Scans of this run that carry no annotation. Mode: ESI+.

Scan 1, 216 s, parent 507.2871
[70.0650, 6]|[72.0833, 7]|[84.0454, 6]|[102.0539, 16]|
[103.0580, 6]|[107.0482, 8]|[110.0709, 8]|[120.0808, 100]|
[130.0636, 10]|[132.1015, 11]|[133.1057, 8]|[177.0553, 6]|
[180.0986, 12]|[201.1258, 48]|[229.1184, 36]|[230.0896, 6]|
[231.0933, 7]|[231.1175, 11]|[236.1069, 6]|[249.1214, 22]|
[250.1223, 13]|[263.1301, 6]|[275.1002, 6]|[279.1711, 38]|
[280.1926, 7]|[305.1342, 6]|[363.1492, 6]|[473.1666, 6]

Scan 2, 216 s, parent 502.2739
[86.0953, 34]|[120.0833, 19]|[130.0629, 31]|[133.0853, 22]|
[136.0769, 23]|[173.1293, 18]|[180.1000, 30]|[201.1239, 29]|
[215.1384, 19]|[229.1120, 20]|[229.1604, 19]|[255.0962, 19]|
[270.1834, 22]|[275.1049, 22]|[281.1235, 22]|[322.1837, 18]|
[348.1226, 18]|[349.1513, 17]|[366.8881, 21]|[381.1488, 36]|
[383.2019, 26]|[431.2117, 20]|[441.3556, 17]|[459.2079, 25]|
[487.1826, 19]|[499.2573, 100]|[499.7619, 49]|[500.2690, 24]

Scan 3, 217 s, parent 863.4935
[133.0857, 1]|[177.1128, 1]|[187.1095, 1]|[413.1711, 1]|
[644.0128, 1]|[863.4829, 100]

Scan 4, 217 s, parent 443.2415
[89.0596, 2]|[133.0871, 2]|[136.0758, 1]|[144.0766, 1]|
[173.0759, 1]|[177.1114, 1]|[185.1610, 1]|[213.1619, 1]|
[305.1584, 1]|[317.1587, 1]|[349.1862, 2]|[361.1828, 1]|
[393.2075, 1]|[396.2028, 1]|[405.2104, 1]|[418.2168, 2]|
[418.7150, 1]|[419.2193, 1]|[437.2300, 1]|[440.2270, 16]|
[440.7285, 11]|[441.2317, 4]|[441.7245, 1]|[443.2360, 100]

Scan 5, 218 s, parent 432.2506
[86.0958, 9]|[89.0594, 100]|[110.0704, 7]|[129.0506, 11]|
[131.0736, 8]|[133.0864, 77]|[144.0764, 13]|[145.0880, 7]|
[173.0761, 10]|[177.1126, 39]|[212.0624, 8]|[217.1053, 19]|
[261.1334, 31]|[262.1212, 8]|[274.1373, 7]|[287.1398, 7]|
[295.1413, 7]|[305.1553, 47]|[317.1552, 24]|[332.1755, 9]|
[349.1823, 79]|[361.1818, 29]|[362.1876, 8]|[375.2003, 9]|
[393.2094, 84]|[394.2116, 15]|[405.2095, 34]|[430.2188, 7]

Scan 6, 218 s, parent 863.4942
[133.0849, 1]|[134.0906, 1]|[710.2526, 1]|[851.2642, 1]|
[863.4838, 100]

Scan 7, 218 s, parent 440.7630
[89.0581, 100]|[101.0593, 21]|[116.0719, 25]|[133.0852, 73]|
[137.0799, 21]|[155.1081, 21]|[198.0552, 44]|[199.1468, 36]|
[261.1256, 40]|[283.1472, 34]|[299.1414, 27]|[305.1567, 46]|
[307.1081, 20]|[317.1542, 44]|[329.2141, 20]|[343.1636, 32]|
[349.1868, 40]|[361.1843, 49]|[371.1036, 19]|[390.0844, 21]|
[393.2102, 51]|[405.2064, 40]|[418.1985, 27]|[418.7280, 21]|
[437.2351, 48]|[438.2340, 41]

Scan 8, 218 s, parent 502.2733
[86.0960, 14]|[89.0587, 10]|[133.0849, 13]|[137.0579, 7]|
[215.1416, 5]|[230.1540, 6]|[257.1200, 5]|[272.1663, 6]|
[277.1138, 5]|[329.1825, 7]|[345.1278, 7]|[363.1208, 5]|
[401.0285, 5]|[414.1658, 6]|[457.2004, 6]|[467.1218, 6]|
[482.2785, 6]|[486.3172, 6]|[499.2617, 19]|[499.7567, 11]|
[502.2679, 100]

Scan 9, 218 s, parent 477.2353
[72.0806, 5]|[86.0959, 5]|[120.0812, 5]|[130.0455, 4]|
[136.0746, 4]|[167.0843, 6]|[168.0540, 4]|[229.1549, 9]|
[233.0698, 7]|[277.0968, 4]|[306.1021, 3]|[336.1051, 7]|
[385.1906, 9]|[391.1766, 4]|[443.2362, 100]|[443.7401, 35]|
[444.2372, 17]|[451.2184, 23]|[451.7211, 11]|[452.2165, 8]|
[452.2632, 4]

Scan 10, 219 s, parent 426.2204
[86.0943, 4]|[110.0713, 3]|[130.0514, 3]|[133.0833, 6]|
[144.0794, 3]|[180.1004, 3]|[187.0864, 3]|[195.0864, 3]|
[207.0474, 3]|[295.1921, 3]|[304.1424, 5]|[351.6669, 4]|
[364.2387, 3]|[366.1604, 4]|[423.2039, 4]|[423.7093, 3]|
[424.2087, 3]|[426.2144, 100]

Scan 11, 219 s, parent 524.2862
[86.0953, 30]|[89.0595, 20]|[120.0798, 21]|[127.0910, 9]|
[131.0823, 9]|[133.0835, 11]|[180.1002, 10]|[186.0891, 11]|
[204.1325, 10]|[215.1364, 16]|[225.1232, 9]|[228.1801, 9]|
[229.1530, 13]|[230.1138, 10]|[303.1285, 10]|[311.1703, 9]|
[315.1175, 12]|[349.1853, 13]|[352.1598, 10]|[415.0103, 10]|
[458.5071, 9]|[521.2686, 100]|[521.7722, 38]|[522.2761, 18]

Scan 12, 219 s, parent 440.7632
[70.0627, 12]|[86.0958, 11]|[89.0591, 41]|[120.0823, 13]|
[124.0803, 19]|[133.0867, 100]|[158.0869, 11]|[177.1081, 24]|
[180.1017, 12]|[198.0589, 10]|[233.1140, 13]|[276.1255, 12]|
[293.0550, 13]|[310.0923, 14]|[317.1398, 13]|[361.1765, 14]|
[381.1412, 10]|[405.2117, 13]|[415.2602, 10]|[418.2090, 21]|
[438.2162, 16]|[438.2903, 12]

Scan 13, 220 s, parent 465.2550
[89.0592, 2]|[133.0862, 1]|[177.1141, 1]|[349.1834, 1]|
[393.2062, 1]|[437.2361, 1]|[462.2393, 13]|[462.7422, 7]|
[463.2442, 3]|[463.7407, 1]|[465.2484, 100]

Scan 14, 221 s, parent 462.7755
[89.0589, 93]|[133.0858, 100]|[134.0871, 16]|[144.0760, 15]|
[164.0707, 39]|[172.0884, 15]|[177.1132, 40]|[178.1139, 16]|
[188.0986, 16]|[211.1038, 21]|[240.1239, 13]|[261.1344, 28]|
[305.1618, 26]|[336.1057, 79]|[349.1830, 39]|[352.1784, 14]|
[393.2086, 38]|[405.2089, 25]|[426.2184, 18]|[437.2340, 72]|
[440.2261, 44]|[440.7293, 31]|[449.2400, 43]|[461.1915, 48]

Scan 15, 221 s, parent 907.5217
[133.0835, 1]|[691.5661, 1]|[899.7289, 1]|[907.5084, 100]

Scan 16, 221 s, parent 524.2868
[86.0942, 9]|[87.0462, 4]|[89.0604, 18]|[133.0854, 15]|
[151.0918, 4]|[177.1121, 13]|[180.1028, 6]|[187.1472, 4]|
[199.1776, 8]|[207.1242, 5]|[227.1734, 6]|[229.1299, 6]|
[229.1570, 9]|[239.1609, 4]|[278.1717, 4]|[295.1665, 7]|
[296.1798, 6]|[303.1609, 6]|[384.1691, 4]|[425.3618, 4]|
[521.2671, 13]|[521.7750, 11]|[522.2728, 7]|[524.2795, 100]

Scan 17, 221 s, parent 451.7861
[70.0638, 9]|[87.0419, 11]|[89.0595, 75]|[101.0673, 8]|
[131.0691, 12]|[133.0848, 100]|[144.0773, 10]|[166.0891, 22]|
[173.0787, 8]|[177.1134, 17]|[180.1016, 8]|[195.1216, 7]|
[217.1033, 15]|[229.1646, 7]|[261.1347, 8]|[273.1209, 10]|
[305.1604, 9]|[306.1582, 9]|[308.1131, 7]|[317.1541, 11]|
[349.1822, 43]|[350.1846, 11]|[361.1813, 18]|[393.2077, 34]|
[405.2116, 37]|[437.2381, 37]|[449.2352, 26]|[450.2420, 10]

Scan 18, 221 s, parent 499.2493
[166.0867, 4]|[177.1067, 6]|[181.1051, 4]|[201.1271, 4]|
[233.0609, 4]|[277.0979, 8]|[303.1125, 4]|[344.1705, 3]|
[371.1495, 4]|[371.2233, 5]|[399.0660, 4]|[451.7144, 5]|
[465.2451, 100]|[465.7487, 54]|[466.2530, 13]|[473.2332, 31]|
[473.7370, 30]|[476.2372, 7]|[497.2751, 9]

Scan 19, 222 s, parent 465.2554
[70.0646, 1]|[89.0603, 3]|[110.0717, 1]|[121.0858, 1]|
[133.0870, 2]|[164.0699, 1]|[165.0752, 1]|[166.0874, 3]|
[177.1118, 1]|[180.0999, 1]|[261.1285, 1]|[317.1514, 1]|
[337.1053, 1]|[349.1804, 1]|[361.1789, 1]|[393.2096, 1]|
[406.1955, 1]|[437.2308, 1]|[440.2275, 1]|[440.7256, 1]|
[449.2383, 1]|[462.2404, 14]|[462.7456, 7]|[463.1933, 2]|
[463.2411, 2]|[463.2822, 1]|[463.7440, 1]|[465.2493, 100]

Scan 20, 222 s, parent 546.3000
[113.0588, 13]|[120.0780, 13]|[133.0848, 34]|[159.1043, 8]|
[177.1133, 17]|[217.1008, 14]|[241.1304, 13]|[247.1087, 8]|
[300.1552, 9]|[324.1679, 9]|[349.1330, 9]|[349.1886, 9]|
[375.6548, 11]|[473.7471, 8]|[506.7403, 10]|[536.6699, 8]|
[542.7714, 10]|[543.2861, 100]|[543.7822, 90]|[544.2911, 27]

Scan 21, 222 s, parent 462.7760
[89.0598, 86]|[101.0566, 11]|[124.0756, 15]|[126.0898, 8]|
[133.0847, 100]|[145.0829, 11]|[164.0688, 36]|[166.0861, 22]|
[175.0939, 9]|[177.1153, 28]|[181.0981, 10]|[189.1031, 9]|
[199.1797, 13]|[215.1398, 12]|[217.1081, 10]|[221.1363, 17]|
[303.1101, 13]|[310.1669, 11]|[336.1007, 66]|[337.1034, 27]|
[349.1775, 9]|[373.6821, 9]|[378.1219, 10]|[381.0994, 10]|
[392.7881, 9]|[414.2025, 9]|[460.3068, 9]|[461.1823, 60]

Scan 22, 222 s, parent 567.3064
[104.0529, 34]|[120.0809, 34]|[133.0836, 25]|[180.1004, 24]|
[205.0960, 24]|[209.0232, 24]|[235.1085, 31]|[303.1636, 35]|
[307.1746, 26]|[349.1582, 35]|[368.1762, 22]|[393.2078, 26]|
[433.2012, 23]|[470.5563, 24]|[547.2823, 28]|[564.2894, 100]|
[564.8034, 53]|[565.2960, 40]|[565.3970, 29]

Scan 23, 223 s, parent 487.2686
[89.0594, 2]|[133.0865, 2]|[349.1830, 1]|[361.1805, 1]|
[393.2047, 1]|[437.2354, 1]|[449.2362, 1]|[481.2621, 1]|
[484.2531, 11]|[484.3038, 2]|[484.7548, 7]|[485.2564, 2]|
[485.7574, 1]|[487.2616, 100]

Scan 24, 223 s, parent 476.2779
[70.0651, 7]|[87.0438, 7]|[89.0592, 34]|[101.0587, 4]|
[120.0807, 14]|[133.0859, 48]|[144.0766, 6]|[145.0852, 4]|
[156.0769, 4]|[177.1120, 16]|[185.1645, 4]|[217.1026, 11]|
[219.1487, 15]|[220.1530, 4]|[229.1539, 100]|[230.1573, 7]|
[247.1439, 9]|[261.1337, 9]|[305.1575, 18]|[317.1565, 4]|
[336.0992, 23]|[349.1815, 18]|[361.1827, 9]|[393.2072, 16]|
[405.2080, 14]|[437.2354, 18]|[438.2376, 4]|[449.2303, 13]

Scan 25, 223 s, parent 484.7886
[86.0957, 20]|[87.0427, 15]|[89.0590, 37]|[133.0852, 100]|
[150.0828, 15]|[217.1022, 13]|[261.1342, 20]|[301.1633, 15]|
[305.1572, 22]|[349.1794, 40]|[361.1848, 27]|[393.2108, 47]|
[394.2059, 16]|[405.2112, 13]|[406.2161, 17]|[437.2362, 48]|
[438.3023, 16]|[448.2343, 20]|[449.2356, 18]|[462.2410, 36]|
[481.2544, 35]|[482.2390, 15]|[482.2757, 21]

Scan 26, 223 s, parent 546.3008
[84.0807, 3]|[120.0817, 3]|[124.0740, 2]|[133.0835, 8]|
[171.1103, 3]|[177.1106, 5]|[215.1003, 3]|[215.1400, 6]|
[221.1101, 3]|[239.1489, 2]|[243.1273, 2]|[301.1527, 2]|
[327.1347, 3]|[376.1720, 2]|[411.0627, 2]|[418.1975, 3]|
[443.1533, 2]|[465.2545, 3]|[495.2453, 3]|[503.2231, 3]|
[504.0606, 2]|[543.2815, 18]|[543.7838, 5]|[544.2388, 3]|
[544.2874, 9]|[546.2936, 100]

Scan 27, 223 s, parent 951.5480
[622.0328, 2]|[644.0159, 2]|[753.3696, 1]|[857.5530, 2]|
[862.8762, 2]|[951.5342, 100]

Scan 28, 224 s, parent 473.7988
[70.0647, 11]|[87.0423, 6]|[89.0590, 63]|[101.0582, 10]|
[120.0810, 6]|[133.0850, 46]|[134.0865, 6]|[164.0692, 6]|
[166.0895, 6]|[177.1108, 17]|[219.1523, 12]|[229.1541, 100]|
[230.1554, 14]|[247.1447, 6]|[261.1312, 7]|[265.1648, 6]|
[305.1546, 8]|[317.1554, 5]|[336.1009, 16]|[337.1042, 6]|
[346.1118, 22]|[349.1885, 16]|[361.1817, 8]|[393.2116, 26]|
[405.2073, 12]|[416.1425, 5]|[437.2361, 31]|[449.2340, 13]

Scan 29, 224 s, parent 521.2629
[133.0804, 3]|[163.1195, 2]|[202.0880, 2]|[301.1491, 3]|
[303.1725, 9]|[304.1774, 4]|[360.9754, 2]|[368.1615, 3]|
[452.7091, 3]|[473.2287, 8]|[487.2605, 100]|[487.7635, 36]|
[488.2648, 13]|[488.7690, 4]|[495.2466, 35]|[495.7430, 17]|
[496.2458, 7]|[521.2557, 5]

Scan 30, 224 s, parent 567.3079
[89.0587, 24]|[133.0848, 40]|[136.9217, 7]|[143.1137, 6]|
[166.0869, 10]|[177.1118, 7]|[181.0869, 9]|[201.1220, 10]|
[229.1584, 10]|[243.1165, 13]|[283.1739, 6]|[375.1957, 6]|
[383.9375, 6]|[393.2109, 16]|[394.2107, 6]|[396.9073, 6]|
[436.2332, 7]|[460.2213, 6]|[538.7623, 6]|[557.3032, 7]|
[561.8436, 6]|[564.2914, 68]|[564.7904, 39]|[565.2972, 100]|
[565.7905, 22]

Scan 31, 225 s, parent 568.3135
[64.9764, 1]|[89.0589, 3]|[113.0600, 1]|[133.0827, 1]|
[166.0880, 1]|[173.0783, 1]|[195.1188, 1]|[217.1057, 1]|
[243.1306, 1]|[268.3141, 1]|[287.1444, 1]|[297.2135, 1]|
[339.1491, 1]|[349.1865, 1]|[395.2191, 1]|[409.0432, 1]|
[425.3562, 1]|[458.0586, 1]|[520.2329, 1]|[523.2254, 1]|
[523.2827, 1]|[541.2368, 1]|[565.2984, 13]|[565.7974, 6]|
[566.2972, 3]|[566.7950, 2]|[568.3052, 100]

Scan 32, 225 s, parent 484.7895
[87.0410, 19]|[89.0594, 100]|[133.0850, 73]|[156.0767, 21]|
[177.1082, 21]|[180.1018, 51]|[189.0884, 17]|[229.1509, 20]|
[263.1380, 20]|[283.1781, 32]|[301.1586, 16]|[303.1706, 18]|
[305.1548, 20]|[344.1339, 21]|[349.1745, 25]|[361.1741, 23]|
[373.2138, 22]|[380.1105, 16]|[393.2003, 23]|[420.1130, 16]|
[435.2487, 17]|[437.2389, 30]|[438.2336, 15]|[438.2950, 16]|
[482.2625, 17]|[483.2662, 26]

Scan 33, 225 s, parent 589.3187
[89.0581, 8]|[120.0802, 3]|[133.0877, 4]|[177.1092, 5]|
[195.1191, 3]|[213.1272, 3]|[287.1469, 3]|[288.1445, 3]|
[302.1472, 4]|[350.1480, 2]|[412.7135, 3]|[423.1501, 3]|
[431.1358, 3]|[439.1983, 3]|[522.2625, 2]|[535.2797, 3]|
[544.6110, 3]|[551.6528, 2]|[568.2602, 2]|[578.3221, 3]|
[586.3031, 12]|[586.8029, 8]|[587.3047, 7]|[589.3132, 100]

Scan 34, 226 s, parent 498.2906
[87.0435, 10]|[89.0586, 100]|[90.0638, 13]|[102.0652, 12]|
[133.0853, 100]|[144.0766, 25]|[166.0905, 19]|[177.1120, 52]|
[188.0964, 10]|[189.1131, 16]|[221.1378, 12]|[239.1536, 9]|
[261.1281, 27]|[305.1577, 30]|[306.1618, 12]|[349.1838, 41]|
[361.1821, 18]|[393.2054, 59]|[394.2113, 23]|[405.2138, 33]|
[406.2118, 10]|[437.2378, 73]|[438.2491, 11]|[449.2352, 37]|
[465.2634, 8]|[481.2588, 40]|[482.2620, 10]|[493.2614, 32]

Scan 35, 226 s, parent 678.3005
[70.0642, 17]|[116.0684, 2]|[129.1029, 5]|[130.0658, 5]|
[157.0946, 3]|[159.0882, 4]|[188.0708, 7]|[205.0951, 8]|
[302.1499, 100]|[303.1537, 18]|[304.1613, 4]|[357.2106, 4]|
[552.2040, 3]|[555.5945, 2]|[590.7806, 2]|[610.6038, 3]|
[630.8021, 2]|[636.7721, 2]|[662.6266, 2]|[663.8008, 2]|
[664.2985, 3]|[664.8022, 3]|[671.9434, 2]|[678.2944, 7]

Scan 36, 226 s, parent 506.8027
[87.0452, 17]|[89.0597, 53]|[124.0749, 17]|[133.0863, 100]|
[144.0761, 24]|[145.0856, 25]|[172.0889, 19]|[177.1111, 58]|
[188.0990, 17]|[221.1326, 23]|[243.1266, 17]|[261.1318, 24]|
[303.1630, 29]|[305.1564, 76]|[333.0494, 16]|[349.1826, 64]|
[393.2122, 59]|[405.2112, 27]|[437.2328, 44]|[449.2310, 21]|
[470.2385, 17]|[484.2661, 31]|[493.2570, 23]|[498.2820, 14]

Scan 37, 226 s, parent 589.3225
[87.0428, 5]|[89.0588, 14]|[116.0696, 5]|[133.0847, 34]|
[155.0708, 5]|[177.1154, 16]|[215.1349, 5]|[217.1033, 8]|
[239.1417, 4]|[243.1222, 9]|[283.1725, 6]|[305.1570, 5]|
[327.1975, 4]|[331.1740, 6]|[349.1828, 6]|[351.1819, 5]|
[419.2238, 5]|[449.2380, 6]|[477.2312, 4]|[558.0168, 5]|
[570.2458, 5]|[578.3228, 6]|[579.2217, 5]|[583.2465, 6]|
[586.3035, 100]|[586.8087, 69]|[587.3113, 99]|[587.8085, 40]

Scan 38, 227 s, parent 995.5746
[714.3294, 3]|[992.1488, 4]|[995.5604, 100]

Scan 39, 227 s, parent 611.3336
[89.0581, 2]|[111.0449, 2]|[116.0702, 2]|[133.0850, 2]|
[166.0848, 3]|[174.9445, 2]|[177.1139, 2]|[263.1310, 3]|
[305.1518, 5]|[333.1990, 3]|[343.1650, 3]|[344.1735, 6]|
[349.1772, 2]|[437.2280, 3]|[467.2566, 3]|[469.2708, 2]|
[482.2329, 2]|[484.2675, 4]|[509.2769, 3]|[533.5540, 2]|
[563.2872, 3]|[608.3161, 26]|[608.8162, 15]|[609.3170, 13]|
[609.8276, 3]|[611.3253, 100]

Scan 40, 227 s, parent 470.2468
[156.0769, 69]|[164.0714, 51]|[180.1015, 55]|[182.0924, 44]|
[215.1413, 33]|[301.1504, 42]|[309.1116, 28]|[318.1195, 26]|
[339.1426, 28]|[346.1165, 100]|[347.1076, 39]|[367.1469, 31]|
[416.9545, 30]|[436.1084, 29]|[445.1327, 34]|[454.2408, 34]|
[465.2072, 32]|[467.2230, 50]

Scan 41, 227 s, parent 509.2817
[70.0666, 1]|[86.0951, 1]|[87.0430, 1]|[89.0575, 2]|
[101.0595, 1]|[124.0708, 1]|[133.0863, 2]|[159.0905, 1]|
[177.1109, 1]|[251.1496, 1]|[271.1642, 1]|[305.1543, 1]|
[393.2100, 1]|[394.2176, 1]|[437.2429, 1]|[460.7160, 1]|
[481.2639, 1]|[506.2681, 8]|[506.7687, 8]|[507.2648, 2]|
[507.7682, 1]|[509.2743, 100]

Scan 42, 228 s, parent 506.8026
[87.0432, 14]|[89.0591, 66]|[120.0849, 10]|[130.0857, 14]|
[133.0860, 100]|[145.0867, 24]|[159.0950, 10]|[166.0884, 18]|
[177.1135, 15]|[189.1095, 18]|[195.1200, 13]|[229.1546, 12]|
[263.1068, 9]|[288.1274, 10]|[303.2135, 8]|[305.1579, 18]|
[349.1835, 19]|[470.2497, 13]|[484.2723, 9]|[493.2675, 12]|
[499.7127, 8]|[505.2390, 8]

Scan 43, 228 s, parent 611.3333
[133.0853, 11]|[177.1099, 3]|[283.1710, 2]|[303.1692, 2]|
[305.1591, 2]|[343.1671, 5]|[344.1709, 3]|[349.1913, 3]|
[415.2402, 3]|[466.2373, 2]|[468.2510, 2]|[483.2376, 4]|
[531.0482, 3]|[569.1412, 3]|[591.3210, 2]|[597.7877, 3]|
[600.8376, 2]|[608.3145, 27]|[608.8158, 9]|[609.3267, 12]|
[609.8281, 3]|[611.3257, 100]

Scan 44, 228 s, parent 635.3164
[102.0515, 3]|[215.1412, 3]|[343.1635, 100]|[344.1681, 28]|
[345.1641, 3]|[380.2630, 3]|[438.2054, 5]|[466.2349, 5]|
[489.3531, 4]|[493.1246, 3]|[510.2274, 5]|[510.2783, 3]|
[511.2350, 4]|[512.2332, 3]|[587.2679, 3]|[631.8326, 3]|
[632.8183, 4]|[633.3380, 87]|[635.3069, 24]

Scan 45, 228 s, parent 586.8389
[70.0650, 37]|[86.0985, 44]|[87.0418, 49]|[89.0591, 100]|
[133.0882, 66]|[175.1239, 35]|[201.1273, 39]|[213.1624, 32]|
[225.1124, 38]|[229.1536, 31]|[261.1357, 60]|[263.1381, 47]|
[287.1448, 34]|[319.1609, 32]|[321.1242, 37]|[343.1994, 48]|
[374.2019, 39]|[375.1345, 38]|[388.2168, 35]|[393.2164, 41]|
[395.2371, 35]|[425.1561, 31]|[465.9208, 32]|[558.0162, 58]|
[565.2861, 42]|[581.3040, 35]

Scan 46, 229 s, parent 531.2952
[89.0594, 1]|[133.0858, 2]|[177.1088, 1]|[349.1830, 1]|
[528.2801, 7]|[528.7814, 6]|[529.2806, 3]|[531.2881, 100]

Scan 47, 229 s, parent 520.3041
[89.0594, 100]|[131.0690, 14]|[133.0853, 90]|[134.0894, 20]|
[144.0764, 19]|[166.0872, 27]|[177.1120, 41]|[180.1035, 11]|
[210.1124, 15]|[217.1057, 10]|[221.1328, 21]|[261.1335, 12]|
[291.1605, 11]|[303.1700, 11]|[305.1550, 23]|[317.1591, 12]|
[349.1821, 38]|[361.1797, 14]|[393.2094, 42]|[394.2166, 12]|
[405.2097, 32]|[437.2349, 46]|[438.2408, 15]|[449.2354, 17]|
[481.2649, 67]|[482.2645, 10]|[493.2658, 37]|[500.2387, 9]

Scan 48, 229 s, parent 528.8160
[89.0593, 79]|[130.0601, 33]|[133.0842, 100]|[144.0744, 41]|
[166.0885, 34]|[177.1118, 82]|[189.1128, 31]|[215.1395, 35]|
[287.1398, 43]|[305.1580, 68]|[306.1593, 35]|[376.1297, 33]|
[393.2089, 59]|[405.2151, 70]|[406.2261, 34]|[437.2331, 96]|
[449.2372, 30]|[467.1200, 34]|[481.2625, 94]|[482.2648, 42]|
[492.2588, 40]|[492.7519, 50]|[493.2571, 65]|[498.9959, 31]|
[520.2996, 53]|[525.2882, 70]|[526.2830, 47]|[527.1526, 29]

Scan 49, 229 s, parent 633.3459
[89.0598, 5]|[133.0847, 4]|[195.1214, 3]|[301.1567, 2]|
[303.1667, 3]|[319.1686, 4]|[343.1647, 23]|[344.1680, 3]|
[349.1877, 3]|[383.1894, 4]|[393.1956, 3]|[467.2387, 6]|
[482.2818, 5]|[511.2290, 5]|[612.3168, 3]|[613.8303, 2]|
[622.0289, 3]|[622.8484, 6]|[630.3235, 21]|[630.8317, 15]|
[631.3215, 7]|[631.8397, 4]|[633.3380, 100]

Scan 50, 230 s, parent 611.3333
[89.0585, 3]|[133.0861, 8]|[177.1115, 6]|[185.1360, 1]|
[195.1293, 1]|[246.1392, 1]|[250.1361, 1]|[287.1462, 2]|
[305.1585, 2]|[344.1682, 1]|[349.1908, 1]|[354.2145, 1]|
[371.2292, 1]|[393.2091, 1]|[419.2279, 1]|[437.2307, 4]|
[438.2349, 1]|[467.2442, 2]|[523.2263, 1]|[527.7809, 1]|
[561.1390, 1]|[591.3140, 2]|[601.3060, 1]|[608.3153, 12]|
[608.8156, 10]|[609.3275, 12]|[609.8225, 5]|[611.3245, 100]

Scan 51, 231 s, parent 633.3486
[89.0596, 19]|[107.0682, 6]|[131.0754, 10]|[133.0846, 35]|
[155.0665, 9]|[173.0765, 5]|[177.1096, 11]|[239.1467, 5]|
[283.1443, 7]|[283.1725, 7]|[287.1472, 7]|[305.1582, 8]|
[317.1493, 5]|[331.1777, 6]|[343.1665, 8]|[393.2122, 10]|
[460.7631, 5]|[503.0501, 7]|[515.2809, 5]|[521.1724, 6]|
[570.6337, 5]|[604.7359, 6]|[615.2388, 5]|[622.3572, 6]|
[630.3303, 100]|[630.8301, 79]|[631.3383, 71]|[631.8366, 15]

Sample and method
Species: Homo sapiens
Acquired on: maXis
Preparation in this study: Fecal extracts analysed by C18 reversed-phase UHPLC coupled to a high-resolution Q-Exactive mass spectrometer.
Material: feces
Clinical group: Crohn's disease
Study: IBD Severity Part 2 Human Samples
MassIVE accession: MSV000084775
